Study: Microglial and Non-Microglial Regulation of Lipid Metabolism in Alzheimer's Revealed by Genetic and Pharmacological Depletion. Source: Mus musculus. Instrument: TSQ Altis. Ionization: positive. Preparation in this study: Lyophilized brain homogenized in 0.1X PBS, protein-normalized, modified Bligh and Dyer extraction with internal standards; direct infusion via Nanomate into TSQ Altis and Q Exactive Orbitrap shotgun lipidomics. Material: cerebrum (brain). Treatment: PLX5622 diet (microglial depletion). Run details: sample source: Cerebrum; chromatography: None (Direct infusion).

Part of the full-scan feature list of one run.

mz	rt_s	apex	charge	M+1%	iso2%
674.8	6	5.2e5	-	-	-
690.2	7	3.2e5	-	-	-
868.0	7	2.9e5	-	-	-
623.1	9	3.4e5	-	-	-
968.8	9	3.4e5	-	-	-
605.1	9	3.3e5	-	-	-
927.6	9	3.1e5	-	-	-
859.1	9	2.9e5	-	-	-
508.5	10	4.5e5	-	-	-
592.9	11	2.9e5	-	-	-
750.5	12	8.9e5	-	-	-
677.7	12	3.8e5	-	-	-
661.4	12	3.5e5	-	-	-
615.5	12	3.5e5	-	-	-
940.5	12	3.3e5	-	-	-
611.0	12	2.8e5	-	-	-
716.0	13	3.2e5	-	-	-
870.1	13	3.1e5	-	-	-
912.2	14	2.9e5	-	-	-
969.9	15	3.2e5	-	-	-
894.5	15	3.1e5	-	-	-
931.6	16	3.8e5	-	-	-
915.0	17	4.0e5	-	-	-
718.1	17	3.3e5	-	-	-
988.8	18	2.8e5	-	-	-
710.9	19	6.9e5	-	-	-
721.2	19	4.4e5	-	-	-
866.5	19	3.2e5	-	-	-
826.8	21	4.4e5	-	-	-
969.1	21	3.7e5	-	-	-
687.9	21	3.3e5	-	-	-
863.8	21	2.8e5	-	-	-
828.6	22	6.2e5	-	-	-
674.8	22	5.7e5	-	-	-
955.6	22	3.1e5	-	-	-
884.3	22	2.9e5	-	-	-
617.5	23	3.6e5	-	-	-
981.8	23	3.4e5	-	-	-
830.3	23	3.0e5	-	-	-
566.5	23	2.9e5	-	-	-
